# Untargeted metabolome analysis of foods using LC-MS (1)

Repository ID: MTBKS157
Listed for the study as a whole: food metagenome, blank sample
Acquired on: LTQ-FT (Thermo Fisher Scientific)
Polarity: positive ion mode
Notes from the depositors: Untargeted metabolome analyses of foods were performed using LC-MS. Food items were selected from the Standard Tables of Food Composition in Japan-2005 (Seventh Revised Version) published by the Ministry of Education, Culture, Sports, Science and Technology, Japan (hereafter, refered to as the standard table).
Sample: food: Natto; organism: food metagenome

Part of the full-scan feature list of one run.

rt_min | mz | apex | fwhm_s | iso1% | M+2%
37.06 | 335.180 | 4.4e5 | 27 | - | -
37.06 | 710.692 | 4.3e5 | 35 | - | -
37.06 | 522.253 | 3.7e5 | 27 | - | -
37.06 | 418.216 | 3.7e5 | 19 | - | -
37.06 | 1013.450 | 3.5e5 | 27 | - | -
37.06 | 666.314 | 2.1e5 | 31 | - | -
37.13 | 784.390 | 1.1e6 | 15 | 98 | -
37.13 | 771.386 | 1.1e6 | 19 | 32 | -
37.13 | 544.274 | 7.7e5 | 35 | - | -
37.13 | 502.288 | 6.8e5 | 19 | - | -
37.13 | 754.365 | 4.4e5 | 23 | - | -
37.13 | 660.341 | 3.9e5 | 19 | - | -
37.13 | 994.415 | 3.0e5 | 31 | - | -
37.13 | 1105.468 | 2.8e5 | 23 | - | -
37.13 | 945.969 | 2.3e5 | 27 | - | -
37.13 | 417.269 | 1.3e5 | 51 | - | -
37.19 | 1133.496 | 1.1e6 | 35 | - | -
37.19 | 472.312 | 7.3e5 | 27 | - | -
37.19 | 722.350 | 6.6e5 | 19 | - | -
37.19 | 359.171 | 6.5e5 | 27 | - | -
37.19 | 668.263 | 4.8e5 | 35 | - | -
37.19 | 1118.529 | 3.7e5 | 27 | - | -
37.19 | 378.165 | 3.2e5 | 19 | - | -
37.19 | 1018.457 | 2.2e5 | 35 | - | -
37.19 | 932.454 | 1.9e5 | 35 | - | -
37.26 | 360.196 | 9.2e5 | 23 | - | -
37.26 | 643.439 | 7.8e5 | 24 | - | -
37.26 | 532.264 | 6.5e5 | 12 | - | -
37.26 | 682.345 | 4.4e5 | 27 | 99 | -
37.26 | 1033.513 | 4.2e5 | 27 | - | -
37.26 | 734.380 | 3.1e5 | 20 | - | -
37.26 | 417.235 | 2.5e5 | 27 | - | -
37.32 | 628.302 | 1.2e6 | 24 | 73 | -
37.32 | 904.403 | 1.1e6 | 31 | 52 | 28
37.32 | 976.437 | 7.5e5 | 31 | - | -
37.32 | 537.296 | 6.1e5 | 16 | 51 | -
37.32 | 393.212 | 5.7e5 | 31 | - | -
37.32 | 967.434 | 4.9e5 | 27 | - | -
37.32 | 350.207 | 4.6e5 | 23 | - | -
37.32 | 665.319 | 3.6e5 | 27 | - | -
37.32 | 331.186 | 3.3e5 | 47 | - | -
37.32 | 538.260 | 2.9e5 | 16 | - | -
37.32 | 430.265 | 2.9e5 | 20 | - | -
37.32 | 481.131 | 2.8e5 | 220 | - | -
37.32 | 673.337 | 2.8e5 | 20 | - | -
37.32 | 673.222 | 2.2e5 | 54 | - | -
37.32 | 747.334 | 1.5e5 | 35 | - | -
37.39 | 481.238 | 4.3e5 | 58 | - | -
37.39 | 511.251 | 2.9e5 | 20 | - | -
37.39 | 430.196 | 2.0e5 | 19 | - | -
37.46 | 330.239 | 1.0e6 | 19 | - | -
37.46 | 703.378 | 9.9e5 | 31 | 42 | -
37.46 | 561.801 | 7.9e5 | 16 | - | -
37.46 | 374.870 | 6.9e5 | 27 | - | -
37.46 | 634.981 | 4.6e5 | 20 | - | -
37.46 | 574.418 | 4.6e5 | 16 | - | -
37.46 | 456.282 | 4.0e5 | 35 | - | -
37.46 | 606.254 | 4.0e5 | 31 | - | -
37.46 | 385.246 | 3.5e5 | 31 | - | -
37.46 | 899.429 | 3.0e5 | 31 | - | -
37.46 | 1067.016 | 2.5e5 | 35 | - | -
37.46 | 845.081 | 2.1e5 | 62 | - | -
37.52 | 1134.485 | 1.2e6 | 35 | - | -
37.52 | 1204.533 | 1.1e6 | 43 | - | -
37.52 | 342.238 | 7.7e5 | 39 | - | -
37.52 | 541.261 | 7.0e5 | 19 | 46 | -
37.52 | 370.708 | 6.3e5 | 23 | 38 | -
37.52 | 585.324 | 3.3e5 | 50 | - | -
37.52 | 818.416 | 2.5e5 | 23 | - | -
37.52 | 969.589 | 2.0e5 | 19 | - | -
37.52 | 686.389 | 1.8e5 | 27 | - | -
37.52 | 432.252 | 1.4e5 | 23 | - | -
37.58 | 563.837 | 2.3e5 | 27 | - | -
37.64 | 765.440 | 9.2e5 | 28 | - | -
37.64 | 768.460 | 4.5e5 | 23 | - | -
37.64 | 394.234 | 3.1e5 | 27 | - | -
37.64 | 733.536 | 2.7e5 | 15 | - | -
37.71 | 570.781 | 6.1e5 | 23 | 56 | -
37.71 | 1052.441 | 5.5e5 | 19 | - | -
37.71 | 846.359 | 4.7e5 | 15 | - | -
37.71 | 1101.542 | 3.3e5 | 19 | - | -
37.77 | 1205.522 | 9.6e5 | 32 | 51 | -
37.77 | 558.313 | 7.3e5 | 16 | - | -
37.77 | 581.367 | 4.5e5 | 64 | - | -
37.77 | 967.424 | 3.4e5 | 24 | - | -
37.77 | 579.321 | 3.0e5 | 31 | - | -
37.77 | 333.184 | 2.6e5 | 28 | - | -
37.77 | 1253.523 | 2.4e5 | 35 | - | -
37.77 | 1254.559 | 1.8e5 | 36 | - | -
37.83 | 740.417 | 9.8e5 | 20 | - | -
37.83 | 503.236 | 4.4e5 | 20 | - | -
37.83 | 563.259 | 4.0e5 | 19 | - | -
37.90 | 599.380 | 8.1e5 | 16 | - | -
37.90 | 645.327 | 7.8e5 | 52 | 39 | -
37.90 | 882.496 | 7.0e5 | 52 | 42 | -
37.90 | 887.440 | 6.0e5 | 28 | - | -
37.90 | 714.370 | 4.8e5 | 25 | - | -
37.90 | 784.884 | 4.7e5 | 24 | - | -
37.90 | 653.340 | 3.2e5 | 20 | - | -
37.90 | 520.276 | 3.0e5 | 28 | - | -
